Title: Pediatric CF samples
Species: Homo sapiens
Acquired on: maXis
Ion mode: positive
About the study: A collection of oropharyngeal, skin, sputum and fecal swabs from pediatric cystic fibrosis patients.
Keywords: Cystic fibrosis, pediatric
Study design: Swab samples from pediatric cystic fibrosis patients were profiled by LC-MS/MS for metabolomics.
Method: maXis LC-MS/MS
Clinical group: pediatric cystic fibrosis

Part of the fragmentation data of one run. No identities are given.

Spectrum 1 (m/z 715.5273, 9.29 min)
556.4565(100.0)
175.1318(39.3)
713.5501(24.8)
117.0907(23.8)
233.1725(21.0)
157.1204(20.9)
523.2580(15.0)
507.3614(13.9)
176.1375(13.2)
289.2943(12.9)
713.4615(12.6)
715.5210(12.5)
291.2152(11.5)
389.2551(11.2)

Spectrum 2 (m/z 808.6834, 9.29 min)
283.2626(100.0)
184.0750(19.5)
808.6763(17.2)
284.2628(9.5)
789.5457(7.8)
146.9866(7.5)
309.2783(7.0)
177.1078(6.9)
285.2685(6.7)
806.6001(6.2)
790.5493(6.2)
495.3170(5.5)
221.1365(5.4)
635.3781(5.3)

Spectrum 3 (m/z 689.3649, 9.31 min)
689.3649(100.0)
479.2608(49.6)
687.4209(49.4)
497.2717(41.9)
687.4777(32.2)
633.3019(16.0)
233.0953(15.9)
480.2607(14.3)
149.0594(11.0)
169.0099(10.5)
271.0837(10.1)
233.0294(9.4)
215.0194(9.2)
197.0019(9.0)

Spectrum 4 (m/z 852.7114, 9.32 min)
283.2607(100.0)
852.7021(28.9)
284.2696(28.1)
133.0838(14.4)
175.0999(13.2)
849.6237(12.9)
293.2090(12.1)
850.5994(9.8)
277.2122(9.7)
849.5121(9.6)
833.5846(9.4)
117.0928(9.2)
184.0758(8.2)
233.1777(7.8)

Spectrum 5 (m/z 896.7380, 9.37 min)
283.2632(100.0)
896.7389(37.2)
284.2699(21.2)
184.0712(18.3)
177.1104(14.2)
878.6047(13.3)
894.6519(11.8)
283.1785(11.3)
893.6760(10.8)
462.1343(8.9)
509.3031(8.7)
878.6549(8.7)
291.1982(8.4)
684.4520(8.4)

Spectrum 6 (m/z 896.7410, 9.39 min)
283.2617(100.0)
896.7400(34.6)
284.2718(16.6)
315.3024(16.3)
893.6494(14.5)
894.6369(12.0)
307.2544(11.1)
89.0586(10.5)
465.3827(10.1)
233.1759(9.8)
145.1067(9.1)
309.8475(9.1)
436.3571(8.9)
528.9302(8.8)

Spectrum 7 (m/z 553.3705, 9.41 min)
553.3678(100.0)
399.3218(12.6)
93.0698(11.0)
399.3019(9.6)
187.0311(9.4)
293.2412(9.4)
157.1594(9.4)
201.1643(9.2)
355.2975(9.1)
271.0901(8.8)
155.0675(8.4)
194.0506(8.3)
491.2347(8.1)
177.1113(7.6)

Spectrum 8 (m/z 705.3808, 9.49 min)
705.3822(100.0)
184.0734(37.9)
703.4844(10.3)
703.5299(9.8)
476.2341(9.5)
649.3186(9.1)
283.2611(6.4)
651.3306(5.7)
185.0759(5.6)
425.1211(5.1)
702.4839(4.9)
650.3183(4.9)
702.9475(4.8)
631.3163(4.8)

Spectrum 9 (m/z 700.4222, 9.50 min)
321.0579(100.0)
184.0721(33.9)
311.2963(20.1)
423.1297(16.6)
377.1212(16.3)
349.0526(15.3)
322.0676(14.7)
367.0658(14.3)
339.0678(11.6)
275.0471(10.9)
331.0418(10.3)
227.1318(9.8)
447.2971(9.6)
387.2460(9.0)

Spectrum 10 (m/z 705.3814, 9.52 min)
705.3809(100.0)
184.0729(80.5)
703.5225(17.2)
649.3181(16.0)
476.2404(14.8)
283.2590(11.0)
702.4525(10.7)
125.0024(9.8)
409.2726(9.7)
420.1885(9.4)
361.1621(9.3)
575.2362(8.8)
563.3757(8.7)
311.0051(8.4)

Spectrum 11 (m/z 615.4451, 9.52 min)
615.4400(100.0)
283.2552(14.6)
613.4703(9.3)
123.1186(8.4)
613.3941(7.0)
223.0539(5.4)
187.0216(5.2)
131.0741(4.7)
135.1173(4.7)
357.2649(4.6)
277.1044(4.5)
147.1147(4.5)
211.1300(4.5)
347.1677(4.5)

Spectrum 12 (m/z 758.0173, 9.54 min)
758.0174(100.0)
184.0730(27.6)
389.2464(23.3)
447.2963(22.3)
175.1349(21.7)
233.1738(21.2)
117.0898(18.2)
244.1659(14.1)
273.1846(13.9)
291.2137(13.5)
755.5530(13.4)
331.2049(11.7)
679.4562(11.5)
563.3825(11.3)

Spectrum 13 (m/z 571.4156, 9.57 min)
571.4185(100.0)
569.4464(9.1)
569.3704(8.3)
291.0718(8.0)
187.1674(7.9)
415.2513(7.5)
215.0841(7.2)
95.0465(7.2)
247.0939(6.9)
153.0893(6.8)
504.3721(6.4)
556.3775(6.4)
239.2351(6.3)
243.1367(6.3)

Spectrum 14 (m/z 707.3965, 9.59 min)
707.3983(100.0)
651.3376(14.5)
577.2664(5.6)
705.3815(3.6)
652.3419(3.6)
521.1951(3.3)
595.2796(2.7)
295.0028(2.4)
315.0263(2.2)
283.2668(2.1)
296.0121(2.0)
313.0194(1.8)
314.0179(1.7)
505.2815(1.6)

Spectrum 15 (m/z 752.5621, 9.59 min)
175.1324(100.0)
233.1737(78.8)
117.0902(50.3)
157.1202(45.4)
291.2173(39.8)
447.3038(37.3)
244.1675(33.9)
407.2953(30.3)
204.1538(30.1)
273.1879(30.0)
389.2458(26.2)
505.3406(24.1)
737.4988(23.3)
679.4636(21.9)

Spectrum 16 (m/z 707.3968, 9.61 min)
707.3964(100.0)
651.3314(17.0)
577.2586(9.5)
705.3802(7.3)
113.0607(6.4)
283.2624(5.6)
365.1326(5.6)
333.0354(5.1)
652.3360(4.7)
184.0718(3.5)
315.0204(3.5)
296.0185(3.5)
539.2804(3.4)
705.4759(3.1)

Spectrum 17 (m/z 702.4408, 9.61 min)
295.0077(100.0)
313.0178(72.9)
369.0793(28.5)
184.0730(18.3)
311.0018(18.0)
267.0099(17.7)
223.0235(15.4)
425.1389(13.2)
249.0033(12.9)
314.0251(11.8)
368.0629(10.1)
189.1092(9.7)
339.2860(9.2)
323.0789(9.0)

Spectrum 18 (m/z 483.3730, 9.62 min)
483.3756(100.0)
481.3653(15.9)
480.3809(12.5)
481.4118(10.8)
161.0977(10.4)
284.1793(8.9)
238.1151(8.3)
209.1179(7.3)
175.1103(7.0)
369.2135(6.7)
439.3094(6.7)
480.6570(6.5)
195.1226(6.4)
99.0407(6.2)

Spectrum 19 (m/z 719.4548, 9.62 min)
719.4644(100.0)
423.2007(69.9)
283.2602(68.7)
237.0021(40.2)
667.3174(33.9)
264.9937(31.1)
717.4964(28.5)
283.0036(28.3)
310.9964(26.2)
395.2076(25.6)
293.0678(25.3)
339.0665(23.3)
395.1438(22.6)
255.0071(21.9)

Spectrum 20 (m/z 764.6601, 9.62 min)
283.2610(100.0)
184.0728(22.3)
337.1034(16.7)
284.2650(15.4)
764.6647(13.7)
761.5610(10.8)
133.0848(9.0)
761.4875(8.8)
329.2398(7.7)
283.1682(7.3)
177.1103(6.3)
707.5025(6.3)
449.3177(6.0)
409.2820(5.4)

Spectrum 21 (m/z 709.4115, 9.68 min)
709.4117(100.0)
707.3972(58.7)
651.3351(11.6)
653.3509(9.1)
579.2764(4.3)
652.3388(4.1)
577.2604(3.6)
654.3545(3.0)
595.2708(2.3)
707.4893(2.2)
315.0357(2.1)
521.2010(2.1)
580.2809(1.8)
297.0251(1.7)

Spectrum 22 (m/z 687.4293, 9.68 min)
297.0231(100.0)
315.0336(55.3)
225.0399(13.4)
223.0221(12.4)
316.0368(12.3)
267.0136(10.0)
371.0959(9.7)
313.0147(9.7)
685.4805(9.2)
309.2786(8.9)
295.0153(8.8)
298.0261(8.6)
248.9989(8.6)
283.0081(7.8)

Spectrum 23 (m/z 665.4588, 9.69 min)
665.4547(100.0)
663.4182(53.4)
599.4193(34.7)
663.4803(30.2)
283.2639(23.9)
662.4207(15.6)
409.2189(15.1)
628.4703(13.1)
245.0755(10.8)
522.4931(10.4)
167.1071(10.3)
314.1848(9.9)
269.2457(9.5)
97.0945(9.2)

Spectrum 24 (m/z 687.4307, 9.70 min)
297.0236(100.0)
315.0331(59.3)
248.9988(18.4)
225.0364(12.8)
298.0337(12.1)
371.0933(11.9)
295.0005(9.7)
251.0197(9.1)
269.0290(8.7)
223.0240(8.7)
316.0371(6.1)
309.2784(5.8)
179.0327(5.8)
267.0122(4.8)

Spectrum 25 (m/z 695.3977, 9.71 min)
695.3938(100.0)
491.3781(12.9)
693.4388(11.1)
399.2410(9.2)
593.3224(9.0)
693.5670(9.0)
593.4816(8.2)
163.1521(8.1)
514.4177(8.1)
389.1271(7.7)
225.1147(7.4)
691.4669(7.4)
692.4794(7.4)
175.1097(6.9)

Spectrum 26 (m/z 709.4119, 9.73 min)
709.4121(100.0)
707.3973(39.2)
653.3474(12.2)
651.3360(6.6)
579.2763(4.1)
337.1045(3.4)
652.3376(2.9)
577.2617(2.8)
523.2139(2.5)
315.0317(1.9)
654.3566(1.9)
578.2642(1.7)
597.2850(1.5)
580.2793(1.5)

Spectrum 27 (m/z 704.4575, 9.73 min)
297.0230(100.0)
315.0333(91.2)
295.0070(44.0)
313.0189(37.5)
371.0942(25.8)
184.0732(21.0)
427.1593(18.7)
267.0123(18.0)
651.3347(13.8)
225.0408(12.6)
298.0246(11.9)
251.0175(11.0)
249.0002(10.9)
337.1042(10.6)

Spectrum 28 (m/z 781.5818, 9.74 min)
393.2976(100.0)
413.2658(41.6)
175.1327(40.4)
779.4516(33.9)
291.2163(26.7)
117.0921(24.9)
394.2987(17.8)
505.3325(17.6)
157.1180(17.6)
389.2545(14.1)
184.0705(13.7)
781.5738(11.7)
414.2674(11.6)
115.0730(10.8)

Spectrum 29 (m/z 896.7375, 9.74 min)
283.2621(100.0)
896.7424(43.3)
284.2663(38.5)
451.3411(4.8)
327.2943(4.3)
436.3448(4.2)
105.0683(4.1)
133.0979(3.8)
89.0604(3.7)
198.0633(3.5)
519.3546(3.4)
328.2951(3.3)
257.1906(3.3)
452.3396(3.3)

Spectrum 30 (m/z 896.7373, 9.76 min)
283.2627(100.0)
896.7421(45.7)
284.2661(18.2)
309.2760(12.4)
893.5723(8.1)
271.2617(7.1)
893.6228(5.9)
199.1349(5.0)
133.0834(5.0)
175.0721(4.6)
311.2806(4.5)
415.3383(4.4)
699.4785(4.3)
310.2805(4.2)

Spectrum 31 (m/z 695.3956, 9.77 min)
695.3948(100.0)
693.5450(12.6)
117.0978(12.4)
131.0839(11.5)
593.3317(10.8)
489.3651(9.0)
625.4383(8.8)
93.0698(8.7)
325.1928(8.4)
167.1095(8.4)
309.2780(8.1)
339.1980(7.9)
211.0239(7.8)
691.4695(7.6)

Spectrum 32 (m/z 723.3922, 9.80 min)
723.3912(100.0)
667.3323(16.2)
668.3381(6.9)
611.2707(5.6)
721.4950(3.3)
283.2594(3.1)
593.2603(2.6)
423.2033(2.3)
521.2721(2.3)
522.2775(2.3)
284.2595(2.0)
424.2061(1.9)
465.2058(1.8)
669.3444(1.7)

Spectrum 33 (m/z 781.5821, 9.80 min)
779.4500(100.0)
175.1322(86.6)
117.0906(57.3)
233.1738(52.2)
157.1215(42.6)
186.1230(41.2)
291.2148(35.4)
349.2621(33.2)
244.1651(32.6)
389.2509(32.3)
447.2903(29.1)
505.3334(27.0)
563.3768(26.0)
679.4644(25.3)

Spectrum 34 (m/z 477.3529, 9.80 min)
477.3548(100.0)
455.3480(10.1)
153.0560(10.0)
475.3687(8.5)
153.0995(8.2)
121.0997(7.6)
123.1173(7.5)
95.0854(7.1)
128.1106(7.0)
145.1003(6.9)
291.1310(6.5)
297.2614(6.2)
95.0433(6.0)
137.0972(5.9)

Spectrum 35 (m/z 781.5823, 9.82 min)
779.4548(100.0)
233.1757(70.0)
175.1325(66.3)
117.0903(59.3)
291.2144(36.0)
781.5774(26.3)
505.3314(22.2)
407.3004(22.1)
349.2528(21.3)
621.4113(21.1)
273.1861(20.3)
157.1202(20.1)
447.2936(20.0)
331.2258(20.0)

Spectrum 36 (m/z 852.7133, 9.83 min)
283.2621(100.0)
852.7099(34.1)
284.2650(30.2)
183.2103(4.1)
271.2655(4.0)
850.6270(4.0)
257.0200(4.0)
849.7046(4.0)
744.4773(3.8)
767.4838(3.8)
227.1273(3.8)
483.3864(3.8)
311.0734(3.8)
227.2263(3.6)

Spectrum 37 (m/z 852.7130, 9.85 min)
283.2630(100.0)
852.7105(25.6)
284.2636(10.7)
328.2894(3.9)
207.1000(3.8)
415.3505(3.7)
849.6771(3.0)
117.0896(2.9)
227.2368(2.8)
653.3017(2.8)
189.1161(2.8)
271.7122(2.7)
99.0844(2.6)
199.1330(2.6)

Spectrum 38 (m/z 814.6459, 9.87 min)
814.6392(100.0)
184.0720(23.4)
283.2619(14.2)
811.5670(13.8)
810.7108(11.3)
812.5894(11.0)
503.3414(8.3)
117.0920(7.8)
193.1265(7.8)
337.1219(7.6)
284.2642(7.5)
99.0413(7.1)
503.2941(7.1)
285.2751(6.9)

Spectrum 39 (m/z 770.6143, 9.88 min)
770.6185(100.0)
767.5300(25.7)
184.0731(18.4)
768.6096(17.0)
767.6002(15.3)
227.1971(14.5)
284.2614(12.1)
768.5341(12.1)
767.4557(12.0)
311.2237(11.4)
137.1499(10.2)
766.4547(9.3)
275.1248(9.3)
271.2629(9.1)

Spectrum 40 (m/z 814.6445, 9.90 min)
814.6386(100.0)
184.0691(18.4)
343.0975(12.2)
199.1632(11.7)
284.2654(11.5)
810.6747(11.2)
316.0378(10.8)
427.2710(10.8)
811.6110(10.6)
283.2650(9.9)
227.2013(9.8)
165.0934(9.3)
811.6909(8.6)
272.2748(8.3)

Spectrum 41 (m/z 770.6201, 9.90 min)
770.6191(100.0)
767.5283(27.5)
768.5290(23.1)
184.0761(17.6)
117.0886(15.1)
503.2584(12.9)
115.0792(12.7)
291.2222(10.2)
531.2591(9.9)
767.5938(9.5)
737.5045(8.7)
766.6693(8.6)
447.2943(8.3)
163.0742(8.0)

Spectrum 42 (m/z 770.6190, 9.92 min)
770.6249(100.0)
284.2655(17.2)
283.2634(16.3)
423.1256(11.5)
321.0701(8.4)
767.5915(8.3)
768.5474(8.2)
767.5571(8.1)
479.1915(7.9)
367.0683(7.7)
227.1966(6.8)
269.1454(6.8)
211.1355(6.5)
767.4897(6.5)

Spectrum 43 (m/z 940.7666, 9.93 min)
283.2623(100.0)
940.7685(34.7)
284.2647(19.9)
419.2435(11.9)
463.0472(11.1)
337.2677(8.7)
483.3836(8.7)
920.6888(8.7)
937.6616(8.7)
621.4194(8.5)
936.5208(8.3)
267.1817(8.2)
457.0662(8.1)
381.1938(7.9)

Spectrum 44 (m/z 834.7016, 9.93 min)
309.2781(100.0)
834.6901(21.1)
311.2921(21.0)
369.0080(16.0)
310.2847(15.1)
831.5522(12.3)
133.0843(11.2)
423.3133(11.2)
735.3865(10.4)
291.2097(10.3)
517.3789(10.2)
117.0927(9.8)
491.3684(9.6)
227.1300(9.3)

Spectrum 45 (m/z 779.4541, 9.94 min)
779.4554(100.0)
175.1324(22.5)
157.1216(12.0)
115.0781(11.9)
117.0919(11.8)
233.1744(10.9)
184.0752(9.5)
723.3910(9.0)
705.3693(6.1)
291.2160(5.9)
191.1252(5.6)
387.2362(5.6)
445.2787(5.4)
776.4499(5.1)

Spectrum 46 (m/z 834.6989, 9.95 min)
309.2779(100.0)
834.6972(29.2)
491.2773(12.1)
735.3885(12.0)
521.3408(9.6)
311.2927(8.8)
369.0121(8.3)
505.3488(7.7)
832.5233(7.7)
831.6224(7.6)
323.0031(7.4)
149.1001(7.0)
271.2619(7.0)
637.4792(6.6)

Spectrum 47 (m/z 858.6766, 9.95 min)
858.6665(100.0)
175.1325(32.8)
117.0906(24.2)
855.5925(22.3)
856.5689(18.2)
496.3362(17.6)
283.2700(17.0)
437.3273(16.1)
133.0864(13.9)
854.6298(13.9)
491.3730(13.7)
244.1699(12.9)
249.1433(12.7)
284.2648(12.7)

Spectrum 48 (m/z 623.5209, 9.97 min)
623.5220(100.0)
621.4053(14.7)
621.4518(12.8)
621.5316(9.6)
620.5283(8.2)
184.8865(8.0)
264.2671(7.2)
211.0878(6.5)
621.6442(6.1)
620.4666(6.0)
308.1485(5.9)
183.1183(5.8)
357.2564(5.6)
170.1180(5.4)

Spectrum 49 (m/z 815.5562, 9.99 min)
813.6360(100.0)
815.5612(62.8)
233.1752(20.2)
447.2927(16.5)
175.1326(16.1)
157.1230(13.4)
813.0850(12.5)
117.0926(12.0)
563.3840(11.8)
186.1302(10.9)
389.2494(10.8)
244.1633(8.6)
621.4163(8.0)
505.3364(7.8)

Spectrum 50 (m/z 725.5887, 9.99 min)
725.5856(100.0)
723.5206(12.4)
283.2606(9.8)
284.2700(9.3)
723.4683(8.9)
599.4242(8.9)
723.3727(8.8)
723.4318(6.9)
81.0705(6.8)
361.2665(6.4)
385.2336(5.5)
120.9651(5.3)
359.2697(5.1)
723.5938(4.9)

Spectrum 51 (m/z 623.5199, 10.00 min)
623.5178(100.0)
621.4606(16.1)
211.1651(7.7)
129.0578(7.7)
209.0779(6.9)
311.2542(6.7)
336.2180(6.7)
620.4695(6.6)
93.0851(6.4)
621.5486(6.4)
121.1047(6.3)
437.3397(6.2)
157.1215(6.0)
199.1557(6.0)

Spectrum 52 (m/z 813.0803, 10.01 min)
175.1325(100.0)
117.0906(67.2)
809.6906(58.0)
233.1736(44.1)
283.2612(39.6)
291.2150(39.5)
447.2886(38.2)
810.6968(30.7)
505.3369(29.2)
157.1203(28.3)
679.4586(25.5)
810.6010(24.6)
244.1645(24.6)
186.1230(24.3)

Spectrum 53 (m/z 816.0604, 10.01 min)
816.0594(100.0)
813.6412(97.8)
117.0894(22.0)
813.0814(20.8)
447.2918(19.9)
505.3283(19.5)
215.1429(18.7)
186.1221(17.6)
233.1728(16.9)
244.1628(15.3)
563.3744(14.5)
814.0825(13.0)
291.2158(12.8)
175.1303(12.4)

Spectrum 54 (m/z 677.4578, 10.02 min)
677.4647(100.0)
365.1333(67.9)
283.2621(36.8)
337.1031(24.6)
489.3478(21.5)
675.4580(17.4)
211.0931(14.9)
421.2126(12.1)
490.3443(11.5)
284.2647(10.9)
422.2137(10.7)
673.4453(10.6)
193.0844(8.8)
227.1155(8.7)

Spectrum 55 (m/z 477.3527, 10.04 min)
477.3519(100.0)
161.1298(15.9)
149.1312(14.4)
175.1090(13.2)
153.1317(10.8)
121.0977(10.7)
109.0674(9.7)
109.0080(9.6)
234.2283(9.1)
109.1008(8.7)
174.1279(8.7)
394.2137(8.5)
161.0919(8.1)
157.1184(8.1)

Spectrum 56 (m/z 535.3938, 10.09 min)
535.3947(100.0)
533.3820(58.1)
277.1431(17.8)
467.3973(6.8)
249.1138(6.6)
251.1325(6.4)
163.0690(6.1)
310.2977(5.7)
209.1075(5.6)
240.1418(5.6)
221.1584(5.5)
465.3544(5.2)
531.4044(5.2)
349.1596(4.9)

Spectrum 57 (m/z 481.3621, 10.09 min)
481.3643(100.0)
478.3554(11.2)
479.3785(8.3)
109.0976(7.4)
175.1461(7.0)
85.1068(6.5)
135.1205(6.4)
97.0616(6.1)
415.2830(5.7)
185.1314(5.6)
357.2520(5.6)
157.0964(5.3)
420.4398(5.2)
125.0930(4.6)

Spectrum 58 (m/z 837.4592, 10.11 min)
837.4589(100.0)
309.2762(38.1)
835.4883(18.3)
834.7028(11.8)
310.2833(11.7)
781.4038(7.0)
834.5894(6.7)
293.2061(5.1)
311.2942(4.6)
833.5767(4.4)
183.2113(4.2)
835.5740(4.0)
121.1001(3.9)
782.4024(3.8)

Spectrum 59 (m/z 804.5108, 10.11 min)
283.2632(100.0)
341.0125(61.0)
359.0224(41.2)
415.0859(29.7)
313.0174(23.2)
471.1427(16.8)
269.0244(13.2)
175.1353(13.0)
397.0703(12.6)
527.2103(12.1)
327.2892(11.8)
115.0666(9.8)
251.0180(9.7)
447.2894(9.0)

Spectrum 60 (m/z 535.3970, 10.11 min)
535.3968(100.0)
533.3754(38.3)
532.3969(16.4)
467.3812(12.3)
326.1115(10.0)
145.0980(9.8)
151.1136(8.6)
121.0521(8.5)
234.1504(8.4)
282.2797(7.9)
133.0944(7.6)
278.2558(7.6)
262.2483(7.1)
533.5463(7.0)
